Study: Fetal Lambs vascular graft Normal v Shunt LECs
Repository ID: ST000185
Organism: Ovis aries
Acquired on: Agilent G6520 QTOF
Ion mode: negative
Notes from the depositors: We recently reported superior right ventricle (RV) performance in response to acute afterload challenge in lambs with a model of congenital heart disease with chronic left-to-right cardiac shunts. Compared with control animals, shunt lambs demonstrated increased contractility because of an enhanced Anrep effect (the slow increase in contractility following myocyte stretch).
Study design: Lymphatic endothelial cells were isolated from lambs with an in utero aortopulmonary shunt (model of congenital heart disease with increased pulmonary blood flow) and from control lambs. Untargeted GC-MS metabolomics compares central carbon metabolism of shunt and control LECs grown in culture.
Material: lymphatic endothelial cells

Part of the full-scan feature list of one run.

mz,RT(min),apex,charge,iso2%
538.025,5.51,1.6e3,-,-
300.879,5.51,1.6e3,-,-
370.016,5.51,1.5e3,-,-
517.009,5.51,1.5e3,-,-
375.002,5.51,1.5e3,-,-
705.063,5.51,1.3e3,-,-
350.963,5.53,3.5e3,-,-
432.965,5.53,3.2e3,-,-
570.935,5.53,3.1e3,-,-
509.001,5.53,2.9e3,-,-
334.951,5.53,2.8e3,-,-
514.965,5.53,2.6e3,-,-
435.012,5.53,2.1e3,-,-
232.888,5.53,1.4e3,-,-
424.844,5.53,1.4e3,-,-
459.058,5.55,2.9e3,-,-
867.001,5.55,1.3e3,-,-
456.996,5.55,1.3e3,-,-
287.018,5.55,1.3e3,-,-
509.987,5.55,1.2e3,-,-
555.075,5.56,3.5e3,-,-
320.967,5.56,3.0e3,-,-
228.072,5.56,2.9e3,-,-
321.011,5.56,2.8e3,-,-
605.001,5.56,2.8e3,-,-
244.960,5.56,2.5e3,-,-
590.984,5.56,2.1e3,1,-
300.987,5.56,1.6e3,-,-
623.058,5.56,1.6e3,-,-
402.037,5.56,1.3e3,-,-
676.971,5.58,3.5e3,-,-
876.855,5.58,1.3e3,-,-
870.847,5.58,1.2e3,-,-
345.011,5.60,4.4e3,-,-
449.027,5.60,3.6e3,-,-
427.005,5.60,3.4e3,-,-
668.939,5.60,2.7e3,-,-
574.983,5.60,2.7e3,-,-
656.979,5.60,2.3e3,-,-
506.975,5.60,2.2e3,-,-
637.071,5.60,2.1e3,-,-
143.022,5.60,2.1e3,-,-
687.004,5.60,2.0e3,-,-
613.023,5.60,2.0e3,-,-
588.978,5.60,1.9e3,-,-
181.010,5.60,1.8e3,-,-
691.977,5.60,1.8e3,-,-
117.071,5.60,1.7e3,-,-
716.926,5.60,1.5e3,-,-
924.842,5.60,1.4e3,-,-
424.840,5.60,1.3e3,-,-
874.861,5.60,1.2e3,-,-
488.927,5.61,3.8e3,-,-
656.989,5.61,2.3e3,-,-
734.918,5.61,2.2e3,-,-
560.970,5.61,2.1e3,-,-
580.956,5.61,2.1e3,-,-
418.037,5.61,1.7e3,-,-
794.873,5.61,1.5e3,-,-
746.816,5.61,1.4e3,-,-
474.063,5.61,1.3e3,-,-
850.870,5.61,1.3e3,-,-
754.923,5.61,1.2e3,-,-
503.079,5.61,1.2e3,-,-
840.875,5.63,1.6e3,-,-
715.016,5.65,4.0e3,-,-
367.025,5.65,3.9e3,-,-
485.000,5.65,3.1e3,-,-
531.026,5.65,2.6e3,-,-
572.925,5.65,2.6e3,-,-
285.021,5.65,2.4e3,-,-
634.034,5.65,2.1e3,-,-
710.879,5.65,2.0e3,-,-
416.051,5.65,2.0e3,-,-
706.954,5.65,1.9e3,-,-
334.048,5.65,1.9e3,-,-
196.059,5.65,1.7e3,-,-
768.845,5.65,1.6e3,-,-
856.886,5.65,1.5e3,-,-
922.871,5.65,1.5e3,-,-
498.053,5.65,1.3e3,-,-
810.886,5.65,1.3e3,-,-
624.878,5.65,1.3e3,-,-
690.978,5.66,4.6e3,-,-
403.001,5.66,4.0e3,-,-
676.962,5.66,3.5e3,-,-
490.924,5.66,3.0e3,-,-
652.923,5.66,2.9e3,-,-
445.987,5.66,2.4e3,-,-
596.968,5.66,2.2e3,-,-
331.038,5.66,2.1e3,-,-
772.940,5.66,2.0e3,-,-
268.958,5.66,2.0e3,-,-
712.885,5.66,1.9e3,-,-
302.874,5.66,1.9e3,-,-
770.838,5.66,1.8e3,-,-
307.010,5.66,1.7e3,-,-
794.857,5.66,1.6e3,-,-
888.865,5.66,1.6e3,-,-
807.963,5.66,1.6e3,-,-
